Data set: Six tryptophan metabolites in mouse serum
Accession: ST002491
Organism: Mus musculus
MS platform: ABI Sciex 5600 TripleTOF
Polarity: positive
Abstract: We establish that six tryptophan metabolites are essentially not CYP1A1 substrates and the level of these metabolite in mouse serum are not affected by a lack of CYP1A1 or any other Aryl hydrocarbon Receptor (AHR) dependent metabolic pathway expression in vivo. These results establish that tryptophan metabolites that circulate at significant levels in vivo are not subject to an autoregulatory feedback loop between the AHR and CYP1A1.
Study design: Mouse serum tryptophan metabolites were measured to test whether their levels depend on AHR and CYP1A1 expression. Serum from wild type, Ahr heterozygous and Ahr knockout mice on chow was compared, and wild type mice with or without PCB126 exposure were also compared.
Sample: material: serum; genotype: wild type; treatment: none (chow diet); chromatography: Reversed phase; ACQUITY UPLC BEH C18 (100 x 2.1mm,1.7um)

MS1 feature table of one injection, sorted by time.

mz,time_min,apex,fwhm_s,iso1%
336.131,3.97,1.3e2,16,-
210.921,3.97,1.0e2,13,-
61.007,3.97,6.4e1,13,-
338.087,4.02,4.6e2,13,-
182.081,4.02,3.6e2,18,-
136.075,4.02,3.4e2,23,-
347.027,4.02,2.6e2,13,-
159.964,4.02,1.3e2,26,-
59.049,4.02,5.8e1,47,-
247.129,4.06,1.6e2,18,-
371.104,4.06,1.3e2,34,-
53.844,4.06,1.2e2,10,-
187.144,4.10,2.1e2,18,-
215.016,4.10,6.1e1,21,-
272.134,4.15,6.0e2,18,-
392.147,4.15,2.8e2,16,-
127.038,4.15,1.6e2,13,-
62.866,4.15,1.2e2,23,-
304.152,4.19,4.3e2,8,-
394.162,4.19,3.1e2,18,-
359.203,4.19,1.3e2,21,-
195.911,4.19,1.0e2,41,-
116.069,4.19,8.1e1,26,-
186.955,4.19,7.1e1,21,-
115.962,4.19,6.3e1,39,-
271.114,4.23,9.9e2,8,-
213.112,4.23,6.6e2,10,-
195.100,4.23,4.0e2,10,-
177.090,4.23,2.7e2,10,-
255.058,4.23,1.9e2,16,-
345.108,4.23,1.5e2,13,-
295.090,4.23,1.5e2,18,-
249.184,4.23,1.0e2,28,-
361.236,4.23,9.7e1,21,-
133.927,4.23,9.3e1,57,-
199.096,4.28,9.0e2,10,-
207.062,4.28,2.7e2,10,-
181.085,4.28,2.3e2,13,-
217.105,4.28,2.2e2,26,-
163.075,4.28,2.0e2,52,-
164.920,4.28,1.1e2,62,-
83.996,4.28,8.1e1,21,-
157.083,4.36,4.0e2,21,-
225.073,4.36,3.9e2,16,-
98.984,4.36,5.1e1,21,-
194.074,4.40,3.3e2,13,-
190.049,4.45,9.4e2,13,-
144.065,4.45,4.4e2,8,-
190.933,4.45,1.8e2,49,-
60.044,4.45,1.4e2,13,-
71.929,4.45,1.0e2,119,-
234.946,4.45,6.5e1,21,-
194.117,4.49,1.2e2,47,-
269.103,4.53,5.1e2,23,-
182.079,4.53,4.8e2,18,-
243.055,4.53,2.8e2,16,-
335.997,4.53,1.5e2,16,-
72.080,4.53,1.1e2,21,-
156.965,4.53,7.1e1,18,-
114.090,4.58,4.6e2,10,-
127.075,4.58,4.5e2,8,-
193.922,4.58,1.4e2,23,-
413.264,4.62,2.4e2,10,-
134.080,4.62,8.3e1,31,-
108.080,4.62,6.3e1,41,-
340.160,4.66,9.4e2,8,-
362.143,4.66,5.3e2,13,-
213.109,4.66,3.1e2,13,-
236.939,4.66,1.8e2,57,-
358.199,4.66,1.7e2,23,-
155.106,4.66,1.6e2,13,-
185.080,4.66,1.5e2,57,-
293.112,4.66,9.2e1,21,-
128.970,4.66,5.3e1,31,-
261.126,4.71,2.1e2,21,-
218.971,4.71,1.5e2,16,-
185.115,4.71,1.1e2,65,-
365.082,4.75,9.1e2,10,-
211.093,4.75,8.5e2,10,-
171.100,4.75,2.0e2,16,-
385.609,4.75,1.1e2,16,-
257.099,4.75,1.0e2,16,-
336.130,4.79,1.5e2,18,-
156.964,4.79,1.2e2,70,-
257.145,4.79,9.8e1,26,-
114.970,4.79,7.7e1,16,-
197.078,4.79,7.4e1,26,-
122.963,4.84,2.9e2,238,-
55.007,4.84,1.7e2,101,-
325.092,4.84,1.1e2,21,-
255.057,4.88,5.2e1,10,-
68.993,4.92,1.6e2,44,-
186.954,4.92,1.0e2,31,-
318.983,4.92,8.3e1,10,-
182.079,4.97,4.7e2,16,-
167.069,4.97,1.2e2,21,-
235.167,4.97,9.8e1,13,-
159.962,4.97,9.6e1,73,-
53.844,4.97,6.5e1,54,-
253.178,4.97,6.2e1,18,-
127.038,4.97,5.2e1,10,-
125.059,5.01,9.7e2,10,-
251.091,5.01,5.4e2,18,-
374.142,5.01,3.5e2,18,-
149.022,5.01,2.3e2,13,-
157.086,5.01,6.5e1,21,-
203.051,5.05,1.0e3,10,-
162.054,5.05,3.1e2,10,-
137.095,5.05,2.2e2,13,-
257.980,5.10,8.6e2,13,-
213.110,5.10,7.4e2,10,-
134.059,5.10,4.8e2,13,-
289.124,5.10,4.5e2,13,-
195.099,5.10,4.1e2,21,-
177.090,5.10,3.7e2,8,-
285.131,5.10,3.0e2,13,-
254.104,5.10,2.5e2,16,-
377.928,5.10,1.8e2,16,-
384.311,5.10,1.2e2,67,-
710.073,5.14,7.5e2,8,-
828.085,5.14,7.2e2,13,-
308.962,5.14,2.9e2,18,-
232.976,5.14,2.9e2,21,-
132.044,5.14,2.7e2,16,-
507.120,5.14,2.0e2,16,-
292.989,5.14,1.9e2,21,-
287.078,5.14,1.2e2,16,-
133.051,5.14,1.1e2,16,-
116.106,5.18,8.3e2,8,-
481.135,5.18,3.6e2,10,-
269.008,5.18,2.9e2,10,-
340.964,5.18,2.2e2,10,-
279.092,5.18,1.7e2,49,-
116.070,5.18,1.1e2,62,-
217.106,5.22,1.3e3,8,-
239.088,5.22,1.2e3,10,-
341.094,5.22,1.8e2,21,-
249.184,5.22,1.5e2,49,-
221.078,5.22,1.4e2,18,-
81.937,5.22,1.2e2,23,-
145.929,5.22,1.2e2,18,-
77.343,5.22,7.4e1,57,-
177.053,5.22,7.3e1,34,-
95.085,5.22,6.4e1,28,-
233.982,5.27,1.4e2,16,-
157.083,5.27,1.2e2,36,-
62.866,5.27,1.1e2,23,-
301.137,5.27,9.2e1,31,-
145.105,5.31,4.8e2,13,-
69.044,5.31,2.5e2,13,-
259.115,5.31,2.1e2,13,-
188.067,5.31,1.6e2,13,-
143.958,5.31,1.5e2,54,-
245.135,5.35,1.1e3,13,-
207.062,5.35,6.7e2,23,-
132.101,5.35,3.3e2,13,-
393.295,5.35,9.8e1,67,-
241.104,5.40,1.1e3,13,-
169.084,5.40,5.4e2,18,18
123.080,5.40,3.8e2,21,-
151.074,5.40,3.7e2,13,-
165.090,5.40,2.8e2,10,-
119.085,5.40,1.8e2,47,-
82.996,5.40,1.4e2,241,-
239.088,5.44,7.3e2,10,-
171.099,5.44,2.9e2,16,-
249.070,5.48,4.5e2,16,-
453.168,5.48,3.6e2,16,-
463.125,5.48,3.1e2,21,-
413.266,5.48,1.2e2,34,-
349.187,5.48,9.2e1,16,-
317.056,5.48,8.6e1,18,-
129.090,5.48,5.3e1,26,-
362.219,5.53,3.6e2,16,-
554.291,5.53,2.7e2,16,-
139.075,5.53,2.0e2,8,-
167.069,5.53,1.8e2,18,-
127.075,5.53,1.7e2,13,-
361.239,5.53,1.5e2,18,-
129.053,5.53,1.5e2,18,-
358.198,5.53,1.1e2,31,-
115.964,5.53,7.3e1,34,-
253.106,5.53,6.3e1,23,-
142.939,5.53,6.0e1,28,-
148.040,5.53,5.0e1,18,-
131.968,5.53,4.9e1,16,-
137.096,5.57,2.6e2,18,-
301.141,5.57,1.7e2,21,-
167.106,5.57,1.1e2,28,-
257.146,5.57,1.0e2,23,-
223.093,5.57,9.8e1,18,-
639.348,5.57,9.6e1,21,-
261.129,5.57,9.2e1,26,-
295.117,5.57,8.5e1,23,-
355.105,5.57,7.9e1,18,-
126.960,5.57,7.2e1,28,-
56.155,5.57,7.0e1,28,-
182.961,5.57,6.2e1,21,-
183.101,5.61,6.1e2,10,-
388.222,5.61,5.3e2,8,-
333.152,5.61,5.1e2,8,-
201.111,5.61,2.3e2,8,-
201.069,5.61,1.4e2,18,-
638.350,5.61,1.1e2,13,-
133.927,5.61,7.3e1,23,-
281.102,5.61,7.0e1,21,-
219.174,5.61,6.2e1,23,-
321.165,5.66,1.0e3,13,-
55.934,5.66,9.1e1,259,-
146.060,5.70,3.5e2,18,-
384.311,5.70,7.1e1,21,-
563.732,5.74,1.1e3,8,-
574.223,5.74,6.0e2,8,59
287.147,5.74,1.0e2,10,-
166.086,5.79,4.9e2,8,-
114.090,5.83,5.0e2,8,-
98.960,5.83,9.0e1,31,-
216.127,5.87,2.4e2,31,-
53.844,5.87,7.9e1,39,-
283.114,5.92,7.4e2,31,-
140.067,5.92,5.8e2,13,13
243.122,5.92,4.3e2,28,-
153.090,5.96,8.6e2,13,-
596.339,5.96,6.7e2,21,-
749.421,5.96,3.7e2,18,-
492.199,5.96,3.2e2,8,-
665.356,5.96,2.1e2,10,-
307.082,6.00,2.3e2,23,-
235.093,6.00,1.6e2,23,-
221.078,6.09,1.6e2,13,-
225.109,6.13,1.0e3,16,-
199.094,6.13,1.7e2,23,-
440.193,6.17,9.5e2,13,-
499.287,6.17,6.5e2,26,38
132.101,6.17,4.7e2,10,-
195.099,6.17,4.5e2,21,-
811.274,6.17,3.5e2,16,-
231.121,6.22,4.3e2,18,-
924.898,6.22,2.7e2,13,-
822.261,6.22,2.4e2,13,-
191.067,6.22,1.8e2,23,-
833.251,6.22,1.3e2,21,-
295.113,6.22,1.0e2,16,-
707.408,6.26,7.6e2,10,-
771.292,6.26,5.5e2,16,51
181.083,6.26,4.8e2,18,-
776.441,6.26,1.9e2,21,-
279.122,6.26,1.8e2,13,-
782.279,6.26,1.8e2,18,-
257.142,6.26,1.6e2,21,-
838.221,6.26,1.1e2,18,-
209.114,6.26,1.1e2,18,-
98.961,6.26,1.0e2,16,-
343.219,6.26,9.9e1,10,-
79.021,6.26,8.5e1,13,-
139.075,6.30,1.1e3,13,-
239.089,6.30,4.5e2,18,-
259.151,6.30,2.6e2,18,-
737.421,6.30,1.7e2,21,-
283.115,6.35,1.0e3,13,-
179.106,6.35,7.1e2,10,-
373.148,6.35,5.8e2,16,-
311.206,6.35,5.0e2,10,-
811.773,6.35,3.4e2,16,-
483.286,6.35,2.4e2,16,-
161.096,6.35,2.0e2,13,-
971.548,6.35,1.6e2,10,-
860.492,6.35,1.1e2,16,-
72.937,6.35,1.0e2,23,-
532.279,6.43,6.4e2,10,-
347.166,6.43,1.9e2,26,-
610.356,6.48,1.1e3,23,36
626.256,6.48,9.9e2,10,27
887.493,6.48,1.9e2,16,-
141.090,6.48,1.8e2,8,-
194.117,6.48,1.8e2,47,-
130.064,6.52,1.1e3,8,-
125.059,6.52,6.0e2,18,-
234.095,6.52,5.8e2,10,-
818.475,6.52,5.3e2,18,81
125.096,6.56,5.7e2,13,-
183.100,6.56,3.1e2,28,-
226.103,6.56,2.8e2,18,-
821.874,6.56,2.1e2,16,-
55.009,6.56,1.7e2,75,-
538.821,6.56,1.4e2,21,-
207.100,6.56,9.0e1,13,-
208.097,6.61,1.1e3,13,-
426.178,6.61,2.8e2,16,-
225.111,6.61,2.6e2,10,-
942.061,6.61,2.5e2,16,-
169.084,6.61,2.4e2,36,-
594.356,6.61,2.3e2,10,-
560.802,6.61,2.2e2,16,-
245.077,6.61,1.6e2,36,-
350.223,6.65,3.1e2,21,-
384.308,6.65,1.9e2,21,-
239.127,6.65,1.6e2,21,-
341.094,6.65,1.5e2,31,-
113.106,6.65,1.2e2,54,-
297.132,6.65,1.1e2,26,-
53.844,6.65,1.0e2,60,-
151.111,6.69,3.5e2,13,-
929.540,6.69,2.8e2,21,81
627.327,6.69,2.5e2,16,-
997.600,6.69,1.0e2,18,-
355.229,6.74,2.7e2,13,-
372.259,6.74,2.2e2,18,-
89.939,6.74,1.5e2,80,-
515.823,6.74,1.1e2,18,-
721.422,6.78,6.7e2,28,53
303.177,6.78,6.0e2,16,20
848.485,6.78,3.9e2,21,-
650.394,6.78,2.8e2,16,-
249.112,6.78,2.4e2,18,-
207.099,6.78,2.3e2,10,-
782.938,6.78,2.1e2,16,-
124.964,6.78,2.1e2,145,-
699.443,6.78,2.0e2,16,-
236.939,6.78,1.7e2,41,-
358.199,6.78,1.7e2,16,-
56.012,6.78,1.6e2,218,-
195.911,6.78,1.5e2,57,-
159.962,6.78,1.1e2,57,-
72.937,6.78,1.0e2,41,-
79.020,6.78,7.3e1,21,-
241.142,6.82,4.7e2,21,-
245.138,6.82,3.4e2,31,-
683.373,6.82,3.4e2,18,-
531.801,6.82,2.8e2,18,79
465.230,6.82,1.9e2,18,-
279.092,6.82,1.9e2,28,-
677.396,6.82,1.9e2,21,-
734.423,6.82,1.8e2,13,-
509.820,6.82,1.8e2,18,-
649.888,6.82,1.5e2,28,-
221.116,6.82,8.6e1,21,-
682.863,6.87,2.0e2,16,-
727.904,6.87,1.7e2,16,96
317.157,6.87,1.4e2,18,-
959.552,6.87,1.2e2,34,-
672.877,6.87,1.0e2,21,-
705.927,6.91,1.6e2,10,-
461.793,6.91,1.2e2,23,-
279.119,6.91,9.4e1,21,-
470.616,6.91,7.6e1,18,-
334.086,6.95,1.1e3,10,-
832.488,6.95,6.7e2,26,63
587.335,6.95,4.2e2,23,84
762.435,6.95,2.6e2,44,-
761.452,6.95,2.4e2,16,-
783.442,6.95,2.2e2,16,-
565.354,6.95,2.0e2,21,-
261.128,6.95,1.8e2,34,-
706.402,6.95,1.8e2,26,-
309.203,6.95,1.7e2,23,-
483.273,6.95,1.4e2,36,-
98.960,6.95,1.0e2,34,-
68.011,6.99,1.0e3,435,-
153.091,6.99,4.2e2,8,-
657.874,7.04,2.5e2,23,91
774.943,7.04,2.4e2,13,84
461.292,7.04,1.6e2,23,-
251.124,7.04,1.2e2,18,-
405.759,7.04,1.2e2,21,-
194.116,7.04,1.1e2,21,-
209.078,7.08,7.1e2,8,-
183.100,7.08,6.5e2,8,-
112.955,7.08,5.3e2,249,-
151.075,7.08,4.1e2,13,-
195.099,7.08,2.8e2,36,-
227.127,7.08,2.6e2,26,-
838.965,7.08,2.5e2,18,-
137.096,7.08,2.4e2,41,-
602.343,7.08,2.2e2,31,-
733.414,7.08,1.7e2,13,-
119.086,7.08,1.5e2,47,-
211.096,7.08,1.5e2,18,-
165.091,7.08,1.3e2,13,-
347.203,7.12,1.3e3,18,-
642.869,7.12,5.9e2,18,90
719.406,7.12,4.4e2,10,69
943.560,7.12,4.2e2,26,90
755.383,7.12,2.6e2,13,-
265.107,7.12,2.4e2,16,-
655.402,7.12,2.3e2,13,-
325.221,7.12,2.2e2,13,-
208.943,7.12,2.1e2,67,-
173.078,7.12,1.8e2,80,-
628.375,7.12,1.7e2,21,-
190.932,7.12,1.5e2,49,-
156.965,7.12,1.5e2,44,-
732.419,7.12,1.4e2,18,-
126.962,7.12,1.4e2,47,-
887.008,7.12,1.2e2,21,-
698.403,7.17,6.6e2,21,65
788.464,7.17,5.3e2,16,-
594.847,7.17,4.5e2,26,-
714.415,7.17,4.2e2,21,-
572.353,7.17,3.9e2,18,-
